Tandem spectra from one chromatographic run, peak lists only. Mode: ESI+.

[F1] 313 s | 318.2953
116.970 [5], 162.971 [100], 163.974 [8], 180.984 [49], 182.990 [5], 195.028 [8], 196.016 [5], 198.993 [9], 200.011 [8], 239.162 [13], 240.035 [5], 240.983 [34], 241.981 [7], 242.984 [10], 249.038 [6], 258.992 [14], 279.015 [7], 303.031 [5], 318.300 [18]

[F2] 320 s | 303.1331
94.042 [10], 103.005 [10], 109.056 [11], 119.001 [8], 122.038 [9], 124.076 [7], 125.066 [14], 136.039 [9], 137.048 [5], 146.994 [8], 151.058 [22], 152.072 [14], 165.005 [10], 169.049 [6], 185.073 [8], 199.054 [10], 223.955 [5], 225.007 [30], 226.012 [10], 226.995 [5], 266.105 [6], 303.133 [100]

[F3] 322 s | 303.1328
103.008 [5], 109.054 [5], 118.999 [6], 122.040 [6], 124.075 [7], 125.054 [8], 134.977 [7], 135.032 [6], 136.036 [9], 146.988 [13], 150.052 [17], 151.064 [21], 165.007 [8], 165.054 [6], 166.080 [9], 208.055 [7], 225.004 [15], 227.016 [6], 243.026 [5], 266.064 [8], 275.096 [7], 303.132 [100]

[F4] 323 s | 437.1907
167.081 [6], 192.060 [5], 204.064 [6], 246.098 [9], 274.100 [12], 286.077 [4], 300.682 [4], 313.068 [6], 345.095 [7], 357.193 [5], 437.190 [100]

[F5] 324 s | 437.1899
119.088 [4], 119.144 [4], 151.064 [3], 152.070 [4], 192.061 [14], 204.057 [6], 232.090 [3], 246.107 [10], 255.073 [3], 262.995 [5], 274.103 [31], 313.052 [7], 345.096 [6], 437.192 [100]

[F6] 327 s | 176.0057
90.980 [5], 97.995 [61], 98.995 [12], 106.998 [100], 107.993 [18], 108.992 [4], 116.006 [95], 117.004 [22], 118.003 [4], 118.992 [10], 119.916 [5], 125.012 [11], 126.010 [4], 134.010 [6], 136.952 [9], 137.002 [62], 137.997 [22], 138.994 [4], 146.007 [78], 147.004 [15], 148.013 [4], 155.009 [8]

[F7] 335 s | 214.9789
97.993 [20], 99.992 [9], 106.997 [14], 108.995 [5], 116.005 [44], 117.007 [8], 125.014 [13], 137.000 [55], 137.993 [6], 139.002 [5], 139.119 [4], 146.008 [100], 147.006 [14], 176.009 [26], 177.004 [4]

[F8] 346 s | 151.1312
99.004 [11], 120.079 [12], 121.090 [8], 134.094 [37], 134.945 [8], 135.104 [100], 136.109 [9], 151.130 [37]

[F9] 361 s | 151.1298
121.088 [11], 134.096 [73], 135.105 [100], 136.110 [25], 138.008 [17], 139.014 [15], 151.127 [40]

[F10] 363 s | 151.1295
106.065 [11], 120.080 [11], 130.009 [12], 134.096 [44], 135.104 [100], 136.110 [30], 151.130 [60]

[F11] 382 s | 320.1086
134.972 [7], 162.973 [100], 163.981 [7], 164.973 [8], 166.966 [9], 180.985 [28], 181.994 [5], 182.981 [4], 195.028 [7], 198.974 [10], 199.001 [9], 200.009 [8], 240.985 [39], 241.997 [23], 242.983 [7], 244.972 [4], 258.999 [5]

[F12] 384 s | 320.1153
118.967 [8], 134.989 [6], 162.972 [100], 163.971 [13], 164.965 [7], 180.980 [24], 181.983 [8], 195.020 [5], 240.984 [55], 241.962 [5], 241.998 [12], 242.979 [8], 243.083 [8], 258.993 [10]

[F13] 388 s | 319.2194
116.976 [8], 134.983 [7], 141.966 [8], 162.971 [100], 163.969 [6], 164.965 [15], 176.098 [8], 180.986 [45], 181.993 [10], 182.979 [6], 195.013 [9], 198.981 [5], 200.001 [6], 240.987 [38], 242.005 [9], 242.964 [9], 242.994 [6]

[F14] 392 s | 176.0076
89.977 [7], 90.987 [7], 97.995 [41], 98.986 [8], 99.989 [6], 106.999 [61], 107.993 [10], 108.995 [14], 116.004 [100], 116.970 [5], 117.003 [17], 118.003 [7], 125.012 [31], 126.008 [6], 136.999 [41], 138.001 [11], 138.990 [6], 146.007 [71], 147.007 [17], 148.004 [11]

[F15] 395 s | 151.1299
99.009 [7], 107.073 [6], 108.008 [8], 120.080 [10], 122.103 [6], 129.008 [6], 134.096 [46], 135.105 [100], 136.102 [29], 138.018 [18], 140.010 [8], 151.131 [17]

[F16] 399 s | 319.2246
131.004 [6], 134.975 [6], 162.973 [100], 164.961 [10], 164.980 [10], 166.976 [12], 180.979 [35], 181.989 [14], 219.026 [6], 240.984 [55], 241.985 [9], 242.973 [14], 317.184 [10], 317.205 [9], 319.222 [12]

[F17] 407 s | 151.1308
94.063 [6], 120.072 [10], 120.087 [11], 121.079 [12], 131.003 [8], 134.098 [43], 135.104 [100], 136.109 [10], 137.102 [7], 151.127 [25]

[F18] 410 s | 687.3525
301.104 [4], 302.124 [8], 399.201 [5], 427.127 [4], 427.219 [18], 428.202 [7], 428.232 [5], 529.097 [5], 543.245 [13], 571.248 [6], 687.356 [100]

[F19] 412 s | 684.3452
387.218 [32], 399.152 [26], 427.221 [100], 543.243 [26], 571.247 [60]

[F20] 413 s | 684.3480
289.102 [60], 359.192 [89], 387.243 [55], 399.156 [54], 427.176 [48], 427.206 [100], 427.249 [90], 428.224 [75], 543.260 [73], 682.221 [51]

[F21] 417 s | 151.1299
91.002 [6], 106.064 [5], 107.075 [5], 108.022 [6], 109.012 [6], 116.003 [5], 119.075 [5], 120.079 [10], 134.097 [38], 135.105 [100], 136.111 [17], 138.019 [8], 139.015 [11], 151.131 [35]

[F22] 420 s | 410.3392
137.128 [6], 157.098 [6], 175.104 [7], 181.097 [9], 208.126 [7], 209.115 [9], 209.133 [6], 211.147 [8], 224.154 [10], 235.138 [5], 249.161 [5], 250.160 [8], 251.169 [10], 267.185 [8], 269.175 [7], 284.201 [18], 286.199 [8], 333.140 [7], 333.174 [8], 353.187 [10], 394.315 [6], 410.341 [100]

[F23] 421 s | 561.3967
175.111 [14], 199.148 [6], 201.130 [8], 211.153 [7], 227.146 [7], 249.168 [12], 251.176 [7], 266.185 [11], 268.193 [6], 284.202 [32], 334.168 [7], 375.291 [6], 392.218 [11], 393.230 [6], 393.314 [14], 410.336 [100], 411.344 [17], 544.332 [11], 544.389 [6], 545.378 [5], 559.164 [6], 561.396 [19]

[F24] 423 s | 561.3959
121.094 [6], 157.087 [6], 173.125 [6], 207.106 [6], 211.132 [6], 231.162 [7], 266.192 [14], 269.191 [4], 284.192 [14], 285.198 [6], 323.225 [7], 375.299 [4], 376.276 [6], 392.217 [9], 393.216 [6], 393.314 [9], 394.320 [6], 410.334 [100], 411.342 [29], 544.322 [5], 544.369 [14], 561.399 [13]

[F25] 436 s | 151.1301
91.049 [5], 92.055 [4], 106.067 [4], 107.073 [5], 119.074 [4], 120.083 [12], 121.089 [5], 122.094 [4], 134.095 [37], 135.103 [100], 136.105 [20], 138.010 [8], 139.024 [4], 151.130 [24]

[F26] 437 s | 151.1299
90.002 [5], 100.007 [4], 108.015 [4], 117.073 [4], 119.065 [7], 120.080 [20], 122.096 [4], 134.096 [30], 135.104 [100], 136.105 [13], 148.103 [5], 149.026 [6], 151.127 [25]

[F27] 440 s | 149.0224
93.072 [3], 94.063 [3], 99.011 [4], 105.954 [4], 106.064 [3], 108.022 [3], 108.076 [4], 115.060 [3], 117.002 [3], 119.078 [3], 120.081 [13], 121.019 [6], 121.084 [5], 123.963 [3], 129.015 [7], 133.967 [3], 134.097 [48], 135.103 [100], 136.106 [17], 137.107 [3], 138.017 [12], 139.020 [5]

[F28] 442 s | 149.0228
105.960 [7], 107.071 [10], 120.079 [19], 121.027 [14], 134.095 [39], 135.103 [100], 136.105 [7], 138.014 [6], 149.022 [43]

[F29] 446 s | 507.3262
218.070 [5], 243.116 [7], 332.152 [5], 373.163 [5], 421.216 [7], 427.297 [7], 429.264 [5], 433.189 [5], 459.163 [5], 507.331 [100]

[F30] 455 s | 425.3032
119.083 [11], 131.090 [17], 145.097 [13], 157.100 [16], 187.109 [12], 201.154 [13], 223.146 [11], 227.147 [17], 253.161 [12], 265.154 [11], 267.178 [13], 325.248 [13], 326.257 [14], 327.226 [13], 379.287 [17], 389.277 [11], 391.289 [12], 397.286 [10], 407.292 [26], 408.301 [21], 409.306 [11], 425.303 [100]

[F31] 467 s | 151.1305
91.047 [2], 106.067 [4], 107.071 [2], 108.011 [3], 108.082 [4], 118.066 [2], 120.083 [15], 121.083 [3], 122.095 [5], 132.083 [4], 134.096 [35], 135.104 [100], 136.110 [13], 139.020 [3], 149.117 [2], 151.131 [24]

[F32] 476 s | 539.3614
208.088 [1], 274.982 [1], 366.221 [1], 366.265 [1], 371.171 [2], 372.154 [2], 397.187 [3], 398.200 [1], 399.209 [8], 400.170 [1], 400.208 [3], 413.215 [2], 414.236 [2], 481.276 [1], 509.301 [1], 523.323 [2], 524.330 [1], 525.323 [2], 537.311 [2], 537.348 [4], 537.545 [1], 539.363 [100]

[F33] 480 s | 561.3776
421.187 [6], 421.231 [9], 422.234 [5], 561.380 [100]

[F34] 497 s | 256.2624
123.060 [5], 139.088 [9], 153.058 [4], 167.079 [6], 238.168 [7], 254.222 [8], 256.261 [100]

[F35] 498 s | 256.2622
102.081 [4], 111.054 [3], 116.100 [6], 123.054 [6], 151.073 [3], 167.082 [12], 168.082 [3], 172.170 [3], 181.158 [3], 196.118 [6], 209.133 [5], 223.140 [5], 237.222 [6], 256.262 [100]

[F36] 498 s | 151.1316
90.010 [3], 91.049 [2], 93.076 [2], 100.960 [2], 107.074 [4], 108.067 [2], 110.032 [2], 120.078 [6], 122.100 [4], 132.084 [3], 133.084 [2], 134.095 [28], 135.104 [100], 136.106 [9], 148.104 [4], 149.115 [2], 151.130 [26]

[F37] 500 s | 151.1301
93.911 [3], 106.067 [3], 107.074 [3], 117.064 [2], 118.064 [2], 120.078 [18], 121.086 [3], 122.096 [2], 134.096 [45], 135.060 [2], 135.105 [100], 136.103 [23], 137.109 [2], 148.100 [4], 151.129 [11]

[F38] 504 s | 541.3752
152.074 [15], 236.126 [11], 237.148 [15], 356.225 [5], 371.160 [5], 385.155 [5], 386.212 [5], 389.221 [8], 390.227 [7], 401.190 [6], 539.361 [57], 541.379 [100]

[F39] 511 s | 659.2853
109.106 [3], 121.104 [3], 209.132 [3], 250.171 [3], 251.179 [6], 303.213 [4], 305.222 [3], 375.306 [11], 376.295 [8], 377.298 [5], 377.339 [4], 380.294 [3], 391.157 [4], 393.305 [9], 394.312 [3], 655.542 [8], 656.467 [5], 656.504 [7], 656.551 [10], 657.445 [4], 657.526 [3], 659.285 [100]

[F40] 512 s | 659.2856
225.160 [4], 235.151 [4], 252.186 [7], 305.220 [5], 375.293 [10], 376.302 [7], 377.297 [7], 378.330 [4], 379.282 [9], 380.284 [4], 381.231 [5], 393.304 [8], 394.309 [5], 395.328 [4], 655.495 [7], 655.547 [6], 656.500 [6], 656.538 [11], 657.402 [4], 657.505 [5], 657.552 [12], 659.284 [100]

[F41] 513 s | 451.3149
413.262 [6], 448.287 [7], 449.210 [7], 449.270 [6], 449.318 [16], 451.318 [100]

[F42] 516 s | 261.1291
135.110 [5], 162.937 [7], 245.218 [5], 246.227 [4], 261.130 [100]

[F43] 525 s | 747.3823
353.061 [60], 354.061 [31], 565.515 [5], 747.377 [100]

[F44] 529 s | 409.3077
105.073 [5], 107.086 [7], 131.085 [7], 145.096 [6], 157.095 [7], 161.082 [5], 171.113 [6], 173.090 [9], 175.104 [5], 211.138 [8], 213.122 [7], 217.109 [6], 223.136 [7], 229.160 [14], 230.175 [6], 241.154 [6], 267.160 [11], 268.178 [8], 283.159 [6], 391.298 [7], 407.287 [8], 409.306 [100]

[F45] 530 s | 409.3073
109.105 [7], 135.114 [5], 143.083 [5], 157.101 [9], 173.093 [11], 174.099 [5], 183.121 [7], 191.107 [15], 195.113 [5], 201.128 [7], 227.140 [6], 229.165 [7], 241.152 [11], 251.140 [5], 252.133 [5], 267.173 [19], 268.181 [7], 269.155 [10], 284.178 [32], 285.184 [15], 391.290 [5], 409.309 [100]

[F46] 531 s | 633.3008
294.047 [28], 299.049 [5], 301.055 [5], 321.021 [5], 325.064 [59], 326.067 [16], 353.065 [10], 354.053 [5], 371.072 [42], 372.073 [11], 373.081 [5], 457.250 [3], 555.308 [3], 630.366 [3], 631.376 [3], 631.455 [5], 633.301 [100]

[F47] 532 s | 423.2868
137.055 [5], 159.126 [5], 163.139 [5], 174.105 [6], 199.116 [6], 212.103 [7], 215.137 [10], 217.119 [5], 225.127 [5], 245.140 [7], 283.112 [7], 283.134 [19], 284.139 [13], 297.147 [9], 298.152 [5], 381.257 [5], 381.292 [6], 395.289 [5], 408.297 [5], 423.287 [100]

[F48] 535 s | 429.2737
147.108 [7], 149.138 [6], 171.069 [10], 173.122 [5], 175.126 [5], 178.100 [7], 189.092 [12], 228.152 [6], 284.177 [6], 285.157 [8], 303.131 [6], 303.166 [7], 409.304 [5], 427.313 [15], 429.271 [100]

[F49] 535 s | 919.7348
317.205 [37], 319.204 [24], 319.221 [20], 371.076 [21], 635.434 [19], 636.435 [19], 637.424 [25], 637.479 [38], 638.472 [33], 639.436 [19], 639.481 [30], 639.517 [42], 640.485 [26], 789.988 [35], 915.601 [21], 915.665 [27], 915.712 [54], 916.637 [42], 916.658 [41], 916.720 [35], 917.700 [67], 919.732 [100]

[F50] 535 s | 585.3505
152.065 [5], 191.030 [100], 192.036 [6], 306.280 [14], 307.285 [9], 324.271 [15], 582.426 [8], 582.472 [26], 583.366 [9], 583.432 [5], 583.479 [7]

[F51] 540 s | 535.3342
151.044 [7], 282.279 [20], 283.273 [5], 305.144 [5], 377.149 [5], 377.177 [6], 378.135 [5], 378.185 [5], 395.315 [6], 502.319 [6], 517.329 [27], 518.327 [26], 533.276 [5], 533.383 [7], 535.335 [100]

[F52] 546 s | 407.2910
97.065 [7], 157.103 [4], 173.098 [4], 183.116 [12], 185.133 [6], 209.130 [4], 211.141 [4], 223.142 [6], 227.142 [8], 228.146 [6], 237.174 [7], 239.141 [5], 241.141 [4], 253.159 [6], 254.163 [8], 255.131 [8], 267.124 [7], 268.180 [6], 269.186 [6], 283.160 [6], 365.287 [9], 407.292 [100]

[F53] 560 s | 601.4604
177.086 [100], 178.085 [10], 179.102 [14], 193.118 [62], 194.116 [8], 223.126 [9], 224.128 [8], 265.178 [8], 295.186 [31], 296.191 [8], 311.224 [8], 337.231 [43], 367.242 [23], 368.236 [8], 409.291 [21], 410.278 [9], 455.331 [86], 456.336 [29], 497.386 [18], 527.395 [17], 528.345 [9], 599.445 [21]

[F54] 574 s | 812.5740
135.103 [5], 147.083 [3], 150.126 [100], 151.132 [26], 435.126 [6], 533.215 [5], 562.238 [5], 580.255 [8], 809.350 [5], 809.422 [9], 810.366 [4], 810.439 [12]

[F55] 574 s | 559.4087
168.059 [5], 177.087 [100], 178.091 [12], 179.105 [7], 193.118 [38], 194.120 [9], 207.096 [10], 209.153 [6], 223.128 [10], 295.187 [38], 296.193 [10], 325.194 [14], 337.238 [16], 367.232 [15], 368.248 [10], 409.280 [7], 413.280 [30], 414.284 [14], 455.332 [25], 456.339 [11], 485.339 [18], 486.356 [6]

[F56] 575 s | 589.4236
177.087 [100], 178.087 [11], 193.116 [32], 194.116 [6], 207.100 [9], 223.132 [13], 253.151 [7], 266.182 [6], 295.178 [35], 306.269 [7], 325.194 [16], 341.229 [25], 367.243 [21], 368.235 [6], 383.254 [10], 383.287 [8], 413.285 [28], 414.283 [7], 455.331 [23], 485.296 [9], 485.345 [7], 486.345 [8]

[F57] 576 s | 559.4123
177.088 [100], 178.087 [9], 179.103 [7], 191.105 [5], 193.119 [46], 194.127 [6], 207.096 [8], 223.129 [9], 253.143 [6], 295.186 [29], 296.189 [5], 325.193 [14], 337.235 [18], 338.233 [5], 367.247 [16], 368.235 [7], 409.299 [6], 413.284 [42], 414.288 [15], 455.336 [22], 456.335 [7], 485.344 [15]

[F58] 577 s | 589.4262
177.085 [100], 178.086 [15], 191.098 [11], 193.113 [20], 207.105 [10], 223.118 [15], 253.132 [21], 265.176 [12], 269.172 [15], 295.184 [24], 306.271 [14], 337.228 [16], 341.193 [10], 341.230 [9], 367.243 [20], 368.245 [19], 413.269 [46], 414.289 [16], 444.256 [11], 455.322 [13], 485.297 [24], 485.338 [26]

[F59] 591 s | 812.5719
134.095 [4], 150.127 [100], 151.130 [19], 533.266 [8], 562.242 [6], 809.332 [6], 809.438 [12], 810.414 [11], 812.572 [4]

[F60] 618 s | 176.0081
89.980 [12], 97.995 [38], 98.988 [5], 99.994 [11], 107.001 [72], 107.995 [16], 116.006 [100], 117.001 [9], 118.955 [7], 125.013 [18], 131.980 [7], 133.934 [5], 136.964 [6], 137.001 [56], 138.000 [6], 138.984 [5], 139.054 [7], 146.006 [66], 146.986 [5], 147.004 [16], 162.964 [5], 164.991 [5]

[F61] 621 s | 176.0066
97.993 [38], 98.989 [6], 99.991 [7], 106.999 [52], 107.994 [9], 108.998 [11], 109.994 [6], 116.006 [100], 117.007 [18], 125.011 [14], 126.008 [6], 129.988 [6], 136.861 [6], 136.999 [51], 137.992 [14], 138.997 [9], 139.039 [8], 140.979 [7], 146.008 [58], 147.003 [16], 159.025 [8], 162.988 [9]

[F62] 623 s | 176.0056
90.987 [9], 97.994 [36], 98.995 [6], 99.983 [8], 107.000 [62], 107.988 [8], 108.999 [4], 116.003 [100], 117.001 [10], 118.001 [6], 125.012 [6], 126.012 [5], 134.950 [6], 137.001 [45], 137.995 [6], 138.994 [5], 146.006 [86], 147.002 [10], 148.004 [4], 155.008 [5]

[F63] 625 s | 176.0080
90.990 [5], 97.996 [33], 98.984 [4], 99.003 [4], 107.000 [50], 108.000 [4], 108.905 [5], 116.005 [100], 117.002 [5], 118.002 [4], 125.010 [10], 134.938 [4], 134.980 [4], 137.002 [40], 138.002 [7], 146.007 [37], 147.003 [9]

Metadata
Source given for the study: Fungi
Instrument: maXis
Study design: A collection of fungal isolates from varied environments profiled by LC-MS on a maXis instrument for the GNPS platform.
Method: maXis
Project: Fungi Collection
Repository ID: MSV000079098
